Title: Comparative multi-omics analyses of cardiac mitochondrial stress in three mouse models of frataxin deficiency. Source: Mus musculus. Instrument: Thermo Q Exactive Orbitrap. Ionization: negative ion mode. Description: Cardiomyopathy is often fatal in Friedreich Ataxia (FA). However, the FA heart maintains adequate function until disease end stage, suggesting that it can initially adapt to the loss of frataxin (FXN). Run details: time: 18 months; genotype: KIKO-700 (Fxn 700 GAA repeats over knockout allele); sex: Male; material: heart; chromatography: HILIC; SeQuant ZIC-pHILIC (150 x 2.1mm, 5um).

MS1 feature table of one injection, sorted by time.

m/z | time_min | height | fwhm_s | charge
269.088 | 10.02 | 5.6e4 | 31 | -
325.125 | 10.02 | 2.9e4 | 10 | -
132.030 | 10.04 | 1.1e5 | 17 | -
97.028 | 10.04 | 5.1e4 | 16 | -
490.219 | 10.04 | 4.0e4 | 14 | -
152.046 | 10.04 | 3.9e4 | 35 | -
310.078 | 10.04 | 3.1e4 | 13 | -
196.025 | 10.04 | 2.0e4 | 13 | -
359.151 | 10.06 | 1.4e5 | 16 | 1
112.047 | 10.06 | 1.2e5 | 8 | -
145.062 | 10.06 | 1.2e5 | 14 | -
151.051 | 10.06 | 8.2e4 | 136 | -
249.120 | 10.06 | 7.2e4 | 11 | -
112.020 | 10.06 | 6.6e4 | 12 | -
119.048 | 10.06 | 6.0e4 | 7 | -
112.045 | 10.06 | 5.2e4 | 13 | -
118.017 | 10.06 | 3.7e4 | 13 | -
158.057 | 10.06 | 3.6e4 | 13 | -
380.190 | 10.06 | 2.6e4 | 7 | -
179.047 | 10.06 | 2.5e4 | 34 | -
114.030 | 10.06 | 1.9e4 | 6 | -
112.055 | 10.08 | 1.4e5 | 25 | -
88.062 | 10.08 | 1.0e5 | 16 | -
154.055 | 10.08 | 9.4e4 | 12 | -
98.007 | 10.08 | 8.9e4 | 16 | -
86.025 | 10.08 | 5.9e4 | 45 | -
112.082 | 10.08 | 5.5e4 | 7 | -
144.038 | 10.08 | 4.4e4 | 44 | -
162.049 | 10.08 | 4.4e4 | 23 | -
189.030 | 10.08 | 3.4e4 | 24 | -
241.092 | 10.08 | 3.2e4 | 10 | -
176.046 | 10.08 | 3.1e4 | 60 | -
213.068 | 10.08 | 2.7e4 | 30 | -
88.048 | 10.08 | 2.5e4 | 20 | -
72.009 | 10.10 | 1.6e5 | 16 | -
83.025 | 10.10 | 6.5e4 | 24 | -
154.070 | 10.10 | 4.3e4 | 12 | -
176.056 | 10.10 | 4.3e4 | 13 | -
88.045 | 10.10 | 4.2e4 | 19 | -
149.024 | 10.10 | 4.0e4 | 98 | -
154.112 | 10.10 | 3.8e4 | 5 | -
185.082 | 10.10 | 3.3e4 | 70 | -
182.046 | 10.10 | 3.0e4 | 122 | -
97.004 | 10.10 | 2.9e4 | 19 | -
141.012 | 10.10 | 2.3e4 | 11 | -
195.041 | 10.10 | 2.0e4 | 8 | -
169.007 | 10.12 | 9.4e4 | 17 | -
209.066 | 10.12 | 8.8e4 | 12 | -
306.100 | 10.12 | 5.9e4 | 10 | -
174.041 | 10.12 | 5.7e4 | 22 | -
159.041 | 10.12 | 3.8e4 | 16 | -
96.020 | 10.12 | 3.7e4 | 28 | -
136.051 | 10.12 | 3.6e4 | 13 | -
101.036 | 10.12 | 3.0e4 | 120 | -
165.067 | 10.12 | 3.0e4 | 24 | -
283.068 | 10.12 | 3.0e4 | 14 | -
285.132 | 10.12 | 2.8e4 | 10 | -
169.050 | 10.12 | 2.4e4 | 103 | -
260.114 | 10.14 | 1.2e5 | 11 | -
309.131 | 10.14 | 9.7e4 | 11 | -
159.066 | 10.14 | 8.3e4 | 41 | -
118.055 | 10.14 | 6.7e4 | 13 | -
319.114 | 10.14 | 6.0e4 | 11 | -
108.020 | 10.14 | 5.9e4 | 18 | -
125.047 | 10.14 | 4.3e4 | 17 | -
181.060 | 10.14 | 3.4e4 | 16 | -
264.058 | 10.14 | 3.2e4 | 14 | -
135.020 | 10.14 | 2.8e4 | 51 | -
87.045 | 10.14 | 2.7e4 | 19 | -
149.987 | 10.14 | 2.4e4 | 14 | -
162.077 | 10.14 | 2.4e4 | 27 | -
112.048 | 10.16 | 1.4e5 | 26 | -
72.993 | 10.16 | 1.3e5 | 189 | -
85.029 | 10.16 | 1.3e5 | 44 | -
88.063 | 10.16 | 6.6e4 | 8 | -
89.046 | 10.16 | 6.4e4 | 6 | -
88.019 | 10.16 | 6.3e4 | 6 | -
148.061 | 10.16 | 5.9e4 | 133 | -
237.124 | 10.16 | 5.8e4 | 36 | -
112.083 | 10.16 | 5.4e4 | 16 | -
436.165 | 10.16 | 5.2e4 | 7 | -
112.021 | 10.16 | 5.1e4 | 8 | -
109.029 | 10.16 | 4.8e4 | 123 | -
381.132 | 10.16 | 4.8e4 | 10 | -
246.029 | 10.16 | 4.6e4 | 13 | -
128.046 | 10.16 | 4.2e4 | 30 | -
206.067 | 10.16 | 3.5e4 | 12 | -
118.085 | 10.16 | 3.2e4 | 5 | -
202.083 | 10.16 | 3.1e4 | 10 | -
270.003 | 10.16 | 1.8e4 | 13 | -
307.113 | 10.18 | 1.5e5 | 10 | -
100.040 | 10.18 | 3.6e4 | 97 | -
155.035 | 10.18 | 3.5e4 | 11 | -
225.062 | 10.18 | 3.1e4 | 19 | -
118.041 | 10.18 | 2.8e4 | 24 | -
173.045 | 10.18 | 2.8e4 | 18 | -
169.062 | 10.18 | 2.8e4 | 29 | -
209.030 | 10.20 | 1.3e5 | 33 | -
170.043 | 10.20 | 1.2e5 | 12 | -
226.039 | 10.20 | 9.8e4 | 11 | -
166.018 | 10.20 | 8.9e4 | 52 | -
167.013 | 10.20 | 7.6e4 | 13 | -
271.102 | 10.20 | 6.8e4 | 12 | -
191.067 | 10.20 | 5.5e4 | 10 | -
161.009 | 10.20 | 5.3e4 | 18 | -
331.113 | 10.20 | 4.9e4 | 7 | -
212.021 | 10.20 | 4.6e4 | 6 | -
200.054 | 10.20 | 4.5e4 | 8 | -
148.033 | 10.20 | 3.7e4 | 67 | -
95.014 | 10.20 | 3.5e4 | 40 | -
97.029 | 10.20 | 3.1e4 | 21 | -
112.023 | 10.20 | 2.9e4 | 11 | -
94.981 | 10.20 | 2.6e4 | 16 | -
216.087 | 10.20 | 2.6e4 | 13 | -
83.014 | 10.20 | 2.5e4 | 19 | -
172.025 | 10.20 | 2.5e4 | 15 | -
134.036 | 10.20 | 2.4e4 | 93 | -
111.039 | 10.20 | 2.2e4 | 24 | -
196.061 | 10.20 | 2.1e4 | 11 | -
294.083 | 10.20 | 2.0e4 | 16 | -
202.072 | 10.20 | 2.0e4 | 13 | -
140.986 | 10.22 | 6.0e4 | 22 | -
300.039 | 10.22 | 5.7e4 | 39 | -
398.094 | 10.22 | 5.1e4 | 7 | -
253.086 | 10.22 | 5.0e4 | 7 | -
239.040 | 10.22 | 4.1e4 | 10 | -
151.017 | 10.22 | 3.9e4 | 13 | -
139.051 | 10.22 | 3.6e4 | 120 | -
154.018 | 10.22 | 3.4e4 | 8 | -
230.052 | 10.22 | 3.2e4 | 11 | -
137.967 | 10.22 | 2.1e4 | 16 | -
226.012 | 10.22 | 2.1e4 | 8 | -
149.010 | 10.22 | 1.9e4 | 12 | -
119.030 | 10.22 | 1.9e4 | 11 | -
137.986 | 10.24 | 1.5e5 | 43 | -
116.928 | 10.24 | 9.7e4 | 15 | -
261.064 | 10.24 | 6.3e4 | 5 | -
236.065 | 10.24 | 5.2e4 | 7 | -
117.039 | 10.24 | 3.9e4 | 137 | -
164.994 | 10.24 | 3.0e4 | 22 | -
140.072 | 10.24 | 2.9e4 | 22 | -
217.057 | 10.24 | 2.7e4 | 12 | -
182.009 | 10.24 | 2.5e4 | 16 | -
96.987 | 10.24 | 2.0e4 | 23 | -
175.025 | 10.24 | 1.8e4 | 6 | -
226.996 | 10.26 | 1.4e5 | 11 | -
280.104 | 10.26 | 1.4e5 | 9 | -
190.015 | 10.26 | 8.3e4 | 7 | -
254.015 | 10.26 | 7.7e4 | 10 | -
221.066 | 10.26 | 5.6e4 | 39 | -
161.057 | 10.26 | 5.3e4 | 12 | -
228.993 | 10.26 | 5.1e4 | 10 | -
174.992 | 10.26 | 5.0e4 | 15 | -
327.046 | 10.26 | 4.5e4 | 5 | -
146.966 | 10.26 | 4.4e4 | 5 | -
99.006 | 10.26 | 4.3e4 | 12 | -
150.056 | 10.26 | 3.9e4 | 126 | -
136.891 | 10.26 | 3.9e4 | 14 | -
239.140 | 10.26 | 3.3e4 | 49 | -
116.972 | 10.26 | 3.2e4 | 9 | -
148.015 | 10.26 | 2.8e4 | 19 | -
109.007 | 10.26 | 2.4e4 | 16 | -
146.013 | 10.26 | 2.3e4 | 17 | -
168.005 | 10.26 | 2.3e4 | 29 | -
278.981 | 10.26 | 2.3e4 | 6 | -
191.056 | 10.28 | 1.4e5 | 12 | -
182.032 | 10.28 | 1.3e5 | 9 | -
208.985 | 10.28 | 9.7e4 | 5 | -
115.004 | 10.28 | 9.4e4 | 24 | -
112.041 | 10.28 | 8.5e4 | 11 | -
181.966 | 10.28 | 7.5e4 | 5 | -
315.093 | 10.28 | 7.1e4 | 15 | -
392.040 | 10.28 | 5.7e4 | 5 | -
127.999 | 10.28 | 4.8e4 | 17 | -
170.997 | 10.28 | 4.5e4 | 15 | -
150.001 | 10.28 | 4.2e4 | 12 | -
149.988 | 10.28 | 3.3e4 | 9 | -
150.042 | 10.28 | 2.7e4 | 10 | -
159.103 | 10.28 | 2.0e4 | 22 | -
188.035 | 10.28 | 1.5e4 | 7 | -
163.025 | 10.30 | 1.6e5 | 12 | -
370.058 | 10.30 | 8.0e4 | 6 | -
279.077 | 10.30 | 7.4e4 | 6 | -
273.000 | 10.30 | 5.7e4 | 19 | -
413.071 | 10.30 | 5.3e4 | 5 | -
179.014 | 10.30 | 4.1e4 | 18 | -
134.025 | 10.30 | 3.1e4 | 123 | -
505.106 | 10.30 | 3.0e4 | 5 | -
379.069 | 10.30 | 2.7e4 | 10 | -
202.108 | 10.30 | 2.2e4 | 7 | -
156.001 | 10.30 | 2.0e4 | 10 | -
114.002 | 10.30 | 1.9e4 | 7 | -
335.050 | 10.32 | 1.1e5 | 7 | -
322.082 | 10.32 | 7.2e4 | 7 | -
405.118 | 10.32 | 5.2e4 | 7 | -
646.047 | 10.32 | 5.1e4 | 6 | -
230.016 | 10.32 | 4.2e4 | 5 | -
138.056 | 10.32 | 3.3e4 | 24 | -
112.084 | 10.32 | 3.2e4 | 11 | -
162.031 | 10.32 | 2.8e4 | 29 | -
320.092 | 10.32 | 2.1e4 | 7 | -
143.046 | 10.32 | 1.9e4 | 6 | -
303.058 | 10.34 | 9.3e4 | 7 | -
279.053 | 10.34 | 9.1e4 | 6 | -
150.019 | 10.34 | 5.8e4 | 109 | -
771.062 | 10.34 | 5.3e4 | 5 | -
89.047 | 10.34 | 4.8e4 | 11 | -
115.015 | 10.34 | 4.6e4 | 103 | -
112.023 | 10.34 | 3.7e4 | 5 | -
316.034 | 10.34 | 3.1e4 | 5 | -
211.001 | 10.34 | 2.7e4 | 5 | -
129.092 | 10.34 | 2.4e4 | 18 | -
106.981 | 10.36 | 8.0e4 | 5 | -
152.046 | 10.36 | 4.0e4 | 6 | -
331.012 | 10.38 | 3.2e4 | 5 | -
172.061 | 10.38 | 3.1e4 | 11 | -
346.990 | 10.40 | 5.1e4 | 15 | -
281.996 | 10.42 | 8.5e4 | 12 | -
999.608 | 10.42 | 6.1e4 | 15 | -
266.019 | 10.42 | 6.0e4 | 17 | -
627.064 | 10.44 | 7.5e4 | 11 | -
753.075 | 10.44 | 6.6e4 | 8 | -
394.102 | 10.44 | 5.1e4 | 14 | -
83.234 | 10.44 | 4.1e4 | 9 | -
112.040 | 10.46 | 1.2e5 | 15 | -
503.043 | 10.46 | 7.1e4 | 7 | -
253.022 | 10.46 | 6.3e4 | 8 | -
628.059 | 10.46 | 3.7e4 | 13 | -
404.555 | 10.46 | 2.7e4 | 7 | -
97.125 | 10.46 | 2.0e4 | 9 | -
874.594 | 10.48 | 1.4e5 | 16 | 1
521.033 | 10.48 | 1.1e5 | 12 | -
252.015 | 10.48 | 3.6e4 | 9 | -
124.343 | 10.50 | 1.0e5 | 13 | -
812.088 | 10.50 | 8.6e4 | 11 | 2
256.050 | 10.50 | 7.3e4 | 30 | -
162.031 | 10.50 | 4.5e4 | 12 | -
123.673 | 10.52 | 1.2e5 | 13 | -
81.953 | 10.52 | 9.6e4 | 13 | -
253.013 | 10.52 | 8.5e4 | 15 | -
143.071 | 10.52 | 8.5e4 | 169 | -
98.036 | 10.52 | 8.1e4 | 8 | -
93.972 | 10.52 | 7.4e4 | 8 | -
291.131 | 10.54 | 1.4e5 | 13 | -
938.100 | 10.54 | 1.0e5 | 14 | -
507.088 | 10.54 | 7.0e4 | 11 | -
811.587 | 10.56 | 1.4e5 | 18 | -
128.007 | 10.56 | 1.1e5 | 15 | -
376.032 | 10.56 | 6.8e4 | 12 | -
117.075 | 10.56 | 2.9e4 | 11 | -
124.019 | 10.58 | 1.5e5 | 13 | -
124.028 | 10.58 | 1.2e5 | 7 | -
937.102 | 10.58 | 1.0e5 | 19 | -
382.075 | 10.58 | 8.6e4 | 15 | -
124.048 | 10.58 | 8.5e4 | 8 | -
128.002 | 10.58 | 6.6e4 | 14 | -
123.009 | 10.60 | 8.6e4 | 60 | -
415.103 | 10.60 | 8.1e4 | 9 | -
124.049 | 10.60 | 6.6e4 | 7 | -
292.058 | 10.62 | 9.1e4 | 17 | -
146.024 | 10.62 | 8.2e4 | 14 | -
127.998 | 10.62 | 5.2e4 | 13 | -
138.031 | 10.62 | 5.1e4 | 6 | -
200.997 | 10.62 | 4.3e4 | 11 | -
97.041 | 10.62 | 2.6e4 | 12 | -
140.046 | 10.64 | 6.7e4 | 77 | -
128.046 | 10.64 | 4.7e4 | 4 | -
107.025 | 10.64 | 4.1e4 | 23 | -
115.921 | 10.64 | 4.0e4 | 6 | -
167.035 | 10.64 | 3.6e4 | 18 | -
227.065 | 10.66 | 1.0e5 | 10 | -
303.051 | 10.66 | 3.1e4 | 6 | -
572.079 | 10.68 | 4.5e4 | 12 | -
112.048 | 10.68 | 3.9e4 | 21 | -
101.072 | 10.68 | 3.7e4 | 18 | -
122.033 | 10.68 | 3.6e4 | 17 | -
171.020 | 10.68 | 3.5e4 | 19 | -
138.056 | 10.68 | 3.4e4 | 27 | -
174.992 | 10.68 | 2.9e4 | 7 | -
99.045 | 10.68 | 2.6e4 | 12 | -
176.046 | 10.68 | 2.3e4 | 5 | -
343.124 | 10.70 | 1.3e5 | 12 | -
646.048 | 10.70 | 5.4e4 | 13 | -
116.929 | 10.70 | 4.2e4 | 8 | -
139.999 | 10.70 | 2.7e4 | 5 | -
218.006 | 10.70 | 2.5e4 | 10 | -
151.999 | 10.70 | 2.3e4 | 11 | -
87.045 | 10.70 | 2.2e4 | 10 | -
89.020 | 10.70 | 1.9e4 | 5 | -
203.021 | 10.72 | 3.6e4 | 10 | -
169.087 | 10.72 | 2.0e4 | 7 | -
396.019 | 10.72 | 2.0e4 | 5 | -
912.130 | 10.74 | 1.0e5 | 7 | 1
112.015 | 10.74 | 6.1e4 | 88 | -
83.025 | 10.74 | 4.3e4 | 115 | -
312.999 | 10.74 | 3.9e4 | 8 | -
112.083 | 10.74 | 2.2e4 | 7 | -
199.170 | 10.74 | 2.1e4 | 5 | -
214.996 | 10.76 | 1.4e5 | 21 | -
466.123 | 10.76 | 1.3e5 | 16 | -
208.986 | 10.76 | 8.3e4 | 22 | -
183.035 | 10.76 | 8.2e4 | 13 | -
128.030 | 10.76 | 6.6e4 | 28 | -
137.892 | 10.76 | 5.4e4 | 23 | -
294.993 | 10.76 | 4.8e4 | 7 | -
131.040 | 10.76 | 4.0e4 | 7 | -
177.030 | 10.76 | 3.5e4 | 13 | -
88.012 | 10.76 | 2.5e4 | 18 | -
191.035 | 10.76 | 1.9e4 | 7 | -
242.034 | 10.78 | 1.0e5 | 9 | -
110.976 | 10.78 | 9.4e4 | 9 | -
226.012 | 10.78 | 8.3e4 | 18 | -
183.963 | 10.78 | 6.9e4 | 17 | -
80.965 | 10.78 | 5.3e4 | 7 | -
425.569 | 10.78 | 4.7e4 | 12 | -
121.041 | 10.78 | 3.3e4 | 21 | -
214.012 | 10.78 | 3.3e4 | 17 | -
210.983 | 10.78 | 3.1e4 | 13 | -
194.906 | 10.78 | 2.7e4 | 6 | -
156.991 | 10.78 | 2.6e4 | 12 | -
128.074 | 10.78 | 2.4e4 | 12 | -
197.808 | 10.78 | 2.2e4 | 9 | -
294.083 | 10.80 | 1.5e5 | 10 | -
300.039 | 10.80 | 1.2e5 | 23 | -
809.097 | 10.80 | 8.4e4 | 12 | -
245.114 | 10.80 | 6.9e4 | 10 | -
297.973 | 10.80 | 6.7e4 | 9 | -
122.976 | 10.80 | 6.6e4 | 19 | -
345.088 | 10.80 | 6.5e4 | 10 | -
174.041 | 10.80 | 6.1e4 | 21 | -
140.072 | 10.80 | 5.4e4 | 29 | -
305.099 | 10.80 | 4.2e4 | 9 | -
187.097 | 10.80 | 3.8e4 | 56 | -
326.065 | 10.80 | 2.6e4 | 5 | -
104.043 | 10.80 | 2.2e4 | 12 | -
141.056 | 10.80 | 2.1e4 | 12 | -
163.025 | 10.82 | 1.5e5 | 19 | -
72.993 | 10.82 | 1.2e5 | 36 | -
993.654 | 10.82 | 1.1e5 | 9 | 2
217.083 | 10.82 | 8.5e4 | 17 | -
217.030 | 10.82 | 8.2e4 | 15 | -
88.988 | 10.82 | 7.7e4 | 19 | -
127.999 | 10.82 | 7.7e4 | 12 | -
73.570 | 10.82 | 7.6e4 | 13 | -
132.900 | 10.82 | 7.2e4 | 22 | -
132.043 | 10.82 | 7.0e4 | 12 | -
103.004 | 10.82 | 6.0e4 | 18 | -
258.065 | 10.82 | 5.6e4 | 11 | -
320.092 | 10.82 | 4.9e4 | 12 | -
183.006 | 10.82 | 4.8e4 | 17 | -
250.093 | 10.82 | 4.6e4 | 16 | -
77.567 | 10.82 | 4.4e4 | 6 | -
387.041 | 10.82 | 4.3e4 | 13 | -
185.012 | 10.82 | 4.0e4 | 12 | -
206.030 | 10.82 | 3.8e4 | 19 | -
73.569 | 10.82 | 3.4e4 | 11 | -
245.043 | 10.82 | 3.0e4 | 6 | -
217.048 | 10.82 | 2.9e4 | 11 | -
201.077 | 10.82 | 2.4e4 | 7 | -
331.072 | 10.84 | 1.3e5 | 15 | -
95.025 | 10.84 | 1.2e5 | 15 | -
130.023 | 10.84 | 1.0e5 | 27 | -
169.020 | 10.84 | 9.1e4 | 11 | -
89.021 | 10.84 | 8.3e4 | 32 | -
270.065 | 10.84 | 7.9e4 | 12 | -
148.033 | 10.84 | 6.3e4 | 22 | -
135.945 | 10.84 | 6.2e4 | 22 | -
425.049 | 10.84 | 6.0e4 | 7 | -
423.050 | 10.84 | 5.1e4 | 12 | -
176.981 | 10.84 | 3.7e4 | 22 | -
347.075 | 10.84 | 3.5e4 | 9 | -
178.051 | 10.84 | 3.5e4 | 413 | -
300.085 | 10.84 | 3.4e4 | 9 | -
169.062 | 10.84 | 3.2e4 | 18 | -
142.014 | 10.84 | 3.2e4 | 23 | -
264.072 | 10.84 | 3.1e4 | 7 | -
154.934 | 10.84 | 3.0e4 | 11 | -
155.035 | 10.84 | 2.9e4 | 16 | -
220.083 | 10.84 | 2.5e4 | 11 | -
211.001 | 10.86 | 1.4e5 | 11 | -
132.954 | 10.86 | 1.3e5 | 13 | -
662.603 | 10.86 | 1.2e5 | 9 | -
94.990 | 10.86 | 1.0e5 | 21 | -
257.055 | 10.86 | 9.7e4 | 11 | -
142.998 | 10.86 | 8.2e4 | 21 | -
264.109 | 10.86 | 7.8e4 | 13 | -
78.959 | 10.86 | 7.0e4 | 15 | -
132.868 | 10.86 | 6.0e4 | 18 | -
172.830 | 10.86 | 5.9e4 | 13 | -
280.955 | 10.86 | 5.2e4 | 5 | -
302.082 | 10.86 | 5.1e4 | 11 | -
162.041 | 10.86 | 5.0e4 | 17 | -
165.030 | 10.86 | 4.9e4 | 122 | -
212.970 | 10.86 | 4.8e4 | 10 | -
140.986 | 10.86 | 4.5e4 | 13 | -
260.089 | 10.86 | 4.4e4 | 12 | -
273.101 | 10.86 | 3.9e4 | 12 | -
189.005 | 10.86 | 3.8e4 | 9 | -
246.109 | 10.86 | 3.7e4 | 10 | -
231.028 | 10.86 | 3.6e4 | 10 | -
